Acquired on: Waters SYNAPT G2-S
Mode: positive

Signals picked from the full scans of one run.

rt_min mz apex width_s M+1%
13.19 477.2962 2.3e2 48 -
13.27 285.0034 6.1e2 36 -
13.27 311.2043 5.5e2 126 -
13.27 209.9147 4.5e2 56 -
13.27 556.4398 4.5e2 221 -
13.27 192.1390 3.6e2 68 -
13.27 139.1234 2.8e2 28 -
13.33 838.2310 3.8e2 41 -
13.33 237.1584 3.6e2 202 -
13.33 187.1449 3.3e2 68 -
13.33 343.9912 3.0e2 48 -
13.33 109.1015 2.9e2 80 -
13.39 195.1130 5.6e2 28 -
13.39 237.1942 4.8e2 56 -
13.39 369.3829 3.9e2 52 -
13.47 210.1575 6.5e2 85 -
13.47 283.0147 4.4e2 25 -
13.47 400.0350 4.1e2 96 -
13.47 371.0621 3.1e2 53 -
13.47 415.2550 2.4e2 68 -
13.52 223.0455 5.3e2 129 -
13.52 151.8618 4.8e2 166 -
13.52 550.3411 3.6e2 133 -
13.52 223.0649 3.4e2 25 -
13.52 207.1227 3.0e2 28 -
13.52 152.0717 2.8e2 48 -
13.60 283.1752 4.9e2 60 -
13.60 177.1268 3.8e2 84 -
13.66 284.9997 4.2e2 28 -
13.66 399.2496 4.2e2 40 -
13.66 298.1843 3.8e2 35 -
13.66 273.1647 3.7e2 28 -
13.66 590.2979 3.5e2 48 -
13.66 242.2850 3.0e2 41 -
13.66 270.1364 2.9e2 36 -
13.66 280.0958 2.7e2 40 -
13.66 164.1277 2.5e2 35 -
13.74 173.9885 8.9e2 141 -
13.74 751.2348 6.5e2 48 -
13.74 220.1693 2.7e2 40 -
13.74 277.1911 2.6e2 40 -
13.74 118.0649 2.3e2 36 -
13.74 368.4224 1.8e2 36 -
13.80 182.9880 5.5e2 53 -
13.80 538.1618 4.8e2 134 -
13.80 166.0867 4.7e2 65 -
13.80 360.0255 4.3e2 84 -
13.80 178.0040 3.0e2 43 -
13.80 250.1912 2.8e2 20 -
13.80 184.1696 2.7e2 25 -
13.80 254.9748 2.3e2 32 -
13.86 105.9543 8.5e2 319 -
13.86 346.3113 5.6e2 33 -
13.86 376.9966 4.2e2 173 -
13.86 174.9722 3.7e2 76 -
13.86 313.1834 3.0e2 45 -
13.86 212.8507 2.8e2 23 -
13.94 612.1894 8.4e2 45 -
13.94 226.1481 5.6e2 28 -
13.94 512.4090 4.5e2 36 -
13.94 445.2632 4.2e2 149 -
13.94 178.1226 3.8e2 16 -
13.94 239.1415 3.5e2 43 -
13.94 212.2000 2.9e2 33 -
13.94 164.1069 2.8e2 49 -
13.94 764.2089 2.7e2 32 -
13.99 184.0722 4.4e2 20 -
13.99 325.2111 4.4e2 137 -
13.99 363.3087 4.0e2 76 -
13.99 221.1170 3.6e2 48 -
13.99 240.0011 3.5e2 84 -
13.99 208.1328 2.9e2 173 -
13.99 169.9944 2.5e2 60 -
14.07 172.1080 6.6e2 20 -
14.13 153.0911 4.1e2 222 -
14.13 171.9776 3.8e2 149 -
14.13 101.0605 2.9e2 48 -
14.13 236.1488 2.8e2 25 -
14.13 157.0429 2.7e2 89 -
14.21 356.9882 5.4e2 76 -
14.21 116.0709 5.0e2 72 -
14.21 356.0739 4.2e2 32 -
14.21 172.9746 3.0e2 60 -
14.21 158.0933 3.0e2 33 -
14.21 489.2908 2.9e2 65 -
14.27 265.0344 6.2e2 65 -
14.27 346.3086 5.4e2 88 -
14.27 351.1778 2.2e2 15 -
14.27 381.0245 2.2e2 36 -
14.33 233.9545 5.8e2 177 -
14.33 752.2329 3.5e2 81 -
14.33 290.1758 3.3e2 60 -
14.33 710.1914 3.0e2 36 -
14.33 192.1228 2.6e2 53 -
14.33 424.3625 2.6e2 36 -
14.33 211.9128 2.5e2 49 -
14.40 184.9932 7.0e2 60 -
14.40 193.1312 6.2e2 53 -
14.40 154.9829 5.8e2 169 -
14.40 220.9907 5.2e2 177 -
